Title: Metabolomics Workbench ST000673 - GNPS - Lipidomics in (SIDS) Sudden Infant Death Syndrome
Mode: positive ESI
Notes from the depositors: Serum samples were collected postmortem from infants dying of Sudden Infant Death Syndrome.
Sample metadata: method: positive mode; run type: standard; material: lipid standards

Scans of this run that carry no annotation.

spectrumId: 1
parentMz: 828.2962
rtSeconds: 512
peak_mz: [88.113, 243.078, 573.414, 733.455, 743.479, 763.523, 768.499, 770.619, 811.599, 828.305]
y: [38, 7, 4, 8, 9, 4, 7, 7, 3, 100]

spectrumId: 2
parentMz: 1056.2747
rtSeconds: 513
peak_mz: [266.999, 281.051, 341.017, 355.069, 371.101, 429.088, 445.119, 503.106, 519.138, 1056.276]
y: [1, 3, 4, 13, 17, 8, 12, 2, 2, 100]

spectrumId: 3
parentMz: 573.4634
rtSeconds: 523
peak_mz: [59.063, 283.267, 284.265, 556.421, 573.464]
y: [18, 1, 1, 1, 100]

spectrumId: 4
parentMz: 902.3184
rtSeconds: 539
peak_mz: [88.113, 503.157, 738.441, 784.569, 840.874, 842.412, 842.660, 842.695, 866.586, 902.312]
y: [21, 3, 4, 6, 4, 4, 6, 4, 5, 100]

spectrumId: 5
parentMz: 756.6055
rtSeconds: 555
peak_mz: [100.113, 337.241, 397.292, 416.305, 636.533, 696.584, 756.606]
y: [1, 20, 2, 1, 1, 36, 100]

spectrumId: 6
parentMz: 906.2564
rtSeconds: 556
peak_mz: [221.084, 281.051, 295.104, 341.018, 355.070, 415.037, 429.089, 503.108, 889.231, 906.260]
y: [3, 4, 1, 5, 12, 1, 19, 2, 1, 100]

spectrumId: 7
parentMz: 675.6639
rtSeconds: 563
peak_mz: [360.351, 640.627, 658.635, 675.664]
y: [15, 100, 2, 11]

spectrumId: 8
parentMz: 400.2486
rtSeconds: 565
peak_mz: [74.098, 88.076, 88.113, 271.153, 339.958, 341.179, 383.231, 383.283, 400.250]
y: [4, 2, 100, 9, 3, 3, 3, 10, 57]

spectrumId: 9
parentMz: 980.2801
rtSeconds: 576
peak_mz: [221.084, 281.050, 291.232, 341.017, 355.068, 429.087, 503.106, 655.494, 963.725, 980.276]
y: [3, 6, 2, 3, 7, 10, 8, 4, 39, 100]

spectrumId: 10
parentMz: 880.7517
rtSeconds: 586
peak_mz: [281.051, 355.069, 356.070, 357.068, 371.100, 372.101, 373.099, 429.088, 445.121, 880.751]
y: [13, 28, 17, 19, 24, 16, 15, 11, 9, 100]

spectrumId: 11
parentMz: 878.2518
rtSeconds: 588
peak_mz: [223.062, 266.997, 281.051, 297.080, 341.017, 355.069, 371.100, 429.087, 445.118, 878.249]
y: [11, 10, 24, 10, 20, 65, 66, 29, 27, 100]

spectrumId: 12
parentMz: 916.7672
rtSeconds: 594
peak_mz: [281.051, 341.017, 355.069, 356.069, 357.068, 371.100, 372.101, 429.088, 445.119, 916.761]
y: [14, 12, 36, 15, 10, 34, 15, 15, 15, 100]

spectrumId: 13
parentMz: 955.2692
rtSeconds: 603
peak_mz: [355.070, 356.069, 357.068, 371.101, 372.101, 373.097, 429.087, 431.086, 447.116, 955.269]
y: [19, 11, 13, 19, 11, 11, 8, 7, 8, 100]

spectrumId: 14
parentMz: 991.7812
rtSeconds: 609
peak_mz: [281.051, 355.070, 356.069, 357.067, 371.102, 372.103, 373.099, 429.089, 445.120, 991.780]
y: [8, 23, 12, 11, 22, 12, 10, 10, 9, 100]

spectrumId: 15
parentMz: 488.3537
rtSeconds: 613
peak_mz: [165.089, 233.189, 277.214, 320.148, 321.249, 359.206, 453.368, 471.276, 471.326, 488.356]
y: [5, 5, 5, 4, 4, 12, 7, 4, 29, 100]

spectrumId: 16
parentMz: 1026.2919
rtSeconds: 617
peak_mz: [266.999, 281.049, 341.015, 355.070, 371.101, 429.087, 445.118, 446.116, 503.108, 1026.290]
y: [7, 14, 11, 40, 51, 23, 24, 5, 11, 100]

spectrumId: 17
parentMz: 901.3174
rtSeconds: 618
peak_mz: [595.848, 596.856, 597.862, 598.865, 611.878, 612.885, 613.890, 901.317]
y: [2, 37, 21, 1, 1, 20, 10, 100]

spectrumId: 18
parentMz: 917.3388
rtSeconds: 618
peak_mz: [611.878, 612.884, 613.890, 614.898, 917.341]
y: [3, 47, 26, 2, 100]

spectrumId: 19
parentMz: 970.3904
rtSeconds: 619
peak_mz: [593.261, 621.291, 845.537, 863.554, 875.586, 887.625, 893.591, 905.626, 935.681, 970.384]
y: [9, 17, 61, 11, 20, 8, 8, 30, 41, 100]

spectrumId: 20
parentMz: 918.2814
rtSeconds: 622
peak_mz: [611.898, 612.883, 613.889, 614.897, 615.893, 915.412]
y: [4, 31, 100, 31, 4, 2]

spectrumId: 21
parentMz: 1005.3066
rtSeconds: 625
peak_mz: [102.128, 920.287, 923.305, 1005.303]
y: [3, 12, 100, 74]

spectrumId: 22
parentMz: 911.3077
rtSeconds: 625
peak_mz: [605.835, 606.848, 607.854, 608.859, 609.865, 610.872, 611.879, 612.882, 613.892, 911.307]
y: [2, 19, 23, 23, 18, 13, 10, 6, 2, 100]

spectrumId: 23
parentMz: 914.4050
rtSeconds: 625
peak_mz: [608.857, 609.865, 610.872, 611.878, 612.884, 613.891, 614.893]
y: [10, 89, 100, 81, 49, 21, 3]

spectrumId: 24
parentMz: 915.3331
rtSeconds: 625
peak_mz: [609.866, 610.871, 611.877, 612.884, 613.891, 614.892, 915.328]
y: [7, 45, 93, 38, 17, 2, 100]

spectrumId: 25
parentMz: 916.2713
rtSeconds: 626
peak_mz: [610.871, 611.877, 612.884, 613.890, 614.893]
y: [14, 100, 94, 45, 6]

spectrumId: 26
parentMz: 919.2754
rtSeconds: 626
peak_mz: [612.884, 613.890, 614.893, 615.897]
y: [7, 70, 100, 10]

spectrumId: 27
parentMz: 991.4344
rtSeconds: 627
peak_mz: [88.112, 89.117, 100.110, 355.079, 613.887, 922.313, 923.302, 923.327, 931.620, 991.444]
y: [13, 2, 2, 1, 8, 3, 9, 4, 3, 100]

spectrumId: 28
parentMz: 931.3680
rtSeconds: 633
peak_mz: [610.874, 611.880, 612.887, 613.875, 625.882, 626.900, 627.908, 628.917, 629.921, 931.361]
y: [4, 10, 5, 2, 2, 19, 20, 13, 2, 100]

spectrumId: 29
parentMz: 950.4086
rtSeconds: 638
peak_mz: [612.886, 613.890, 614.896, 644.939, 645.947, 646.951, 950.406]
y: [2, 25, 2, 5, 48, 5, 100]

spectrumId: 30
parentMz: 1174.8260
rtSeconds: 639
peak_mz: [281.053, 341.018, 355.072, 371.099, 372.100, 429.088, 445.119, 446.117, 503.108, 1174.822]
y: [7, 8, 21, 29, 6, 13, 18, 4, 5, 100]

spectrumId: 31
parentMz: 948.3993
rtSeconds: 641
peak_mz: [610.867, 611.879, 612.885, 613.889, 642.930, 643.935, 644.941, 645.947, 948.391]
y: [1, 9, 9, 3, 2, 19, 18, 7, 100]

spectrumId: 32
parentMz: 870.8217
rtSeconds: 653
peak_mz: [579.532, 580.537, 581.539, 582.542, 583.544, 870.824]
y: [2, 12, 31, 44, 27, 100]

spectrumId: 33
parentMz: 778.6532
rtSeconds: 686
peak_mz: [116.144, 221.047, 461.293, 473.328, 713.581, 725.612, 743.621, 760.643, 761.622, 778.655]
y: [13, 20, 7, 33, 5, 11, 100, 6, 12, 89]

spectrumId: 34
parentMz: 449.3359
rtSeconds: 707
peak_mz: [59.064, 88.114, 102.128, 350.345, 368.339, 414.302, 449.342]
y: [38, 2, 1, 2, 1, 1, 100]

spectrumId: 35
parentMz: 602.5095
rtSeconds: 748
peak_mz: [88.075, 88.113, 133.086, 415.245, 416.251, 417.258, 585.447, 602.512]
y: [1, 33, 1, 1, 3, 4, 2, 100]

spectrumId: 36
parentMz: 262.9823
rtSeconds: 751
peak_mz: [101.008, 101.951, 104.993, 132.138, 143.055, 162.005, 203.031, 203.074, 203.111, 262.981]
y: [13, 11, 38, 29, 17, 16, 13, 16, 13, 100]

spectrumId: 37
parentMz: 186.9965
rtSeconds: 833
peak_mz: [54.940, 104.993, 113.974, 123.081, 127.956, 145.098, 145.965, 169.085, 169.966, 186.994]
y: [9, 100, 11, 11, 58, 22, 20, 11, 68, 70]

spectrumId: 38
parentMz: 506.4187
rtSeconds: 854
peak_mz: [88.113, 116.143, 506.422]
y: [25, 100, 46]

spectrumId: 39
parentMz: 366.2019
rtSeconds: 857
peak_mz: [88.113, 201.047, 223.106, 279.093, 282.180, 331.253, 349.269, 366.197]
y: [62, 11, 2, 100, 3, 6, 2, 35]

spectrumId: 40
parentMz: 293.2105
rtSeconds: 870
peak_mz: [60.082, 88.113, 102.128, 143.154, 149.022, 172.987, 210.159, 233.075, 237.111, 293.208]
y: [2, 33, 100, 2, 3, 10, 4, 2, 5, 49]

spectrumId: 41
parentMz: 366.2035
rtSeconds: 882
peak_mz: [88.113, 201.046, 223.108, 279.093, 283.170, 331.252, 349.238, 366.198]
y: [65, 10, 2, 100, 2, 5, 2, 32]

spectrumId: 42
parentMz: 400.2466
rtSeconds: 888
peak_mz: [74.099, 88.113, 271.155, 339.972, 383.234, 383.279, 400.249]
y: [4, 100, 8, 3, 4, 9, 48]

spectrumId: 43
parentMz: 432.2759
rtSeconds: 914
peak_mz: [88.113, 89.061, 102.129, 133.086, 177.113, 221.137, 397.292, 397.342, 415.254, 432.282]
y: [15, 7, 12, 14, 4, 6, 14, 8, 70, 100]

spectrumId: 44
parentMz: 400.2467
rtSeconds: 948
peak_mz: [74.098, 88.113, 102.128, 271.154, 311.294, 339.956, 382.319, 383.281, 400.248]
y: [3, 100, 2, 8, 2, 2, 2, 10, 59]

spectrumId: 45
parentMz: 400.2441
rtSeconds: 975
peak_mz: [74.099, 88.077, 88.113, 271.154, 339.972, 383.279, 400.249]
y: [4, 2, 100, 6, 4, 11, 56]

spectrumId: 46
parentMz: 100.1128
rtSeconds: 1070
peak_mz: [53.044, 55.058, 83.088, 100.114]
y: [5, 100, 78, 97]

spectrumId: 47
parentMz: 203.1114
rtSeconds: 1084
peak_mz: [82.997, 101.009, 111.006, 125.019, 143.022, 143.055, 144.023, 161.097, 168.102, 203.115]
y: [76, 100, 14, 11, 23, 83, 13, 20, 26, 38]

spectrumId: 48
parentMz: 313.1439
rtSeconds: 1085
peak_mz: [59.063, 91.055, 121.030, 149.023, 205.087, 212.130, 239.071, 271.931, 296.198, 313.146]
y: [4, 80, 3, 100, 34, 5, 5, 3, 3, 60]

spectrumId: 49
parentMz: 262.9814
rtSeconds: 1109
peak_mz: [83.000, 101.008, 104.993, 143.019, 143.056, 180.975, 203.038, 203.076, 203.112, 262.981]
y: [16, 28, 36, 31, 24, 12, 15, 24, 16, 100]

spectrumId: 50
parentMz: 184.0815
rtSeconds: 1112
peak_mz: [59.063, 82.999, 84.082, 101.009, 101.108, 101.949, 124.024, 143.019, 143.055, 184.082]
y: [3, 100, 10, 48, 31, 4, 57, 15, 42, 24]
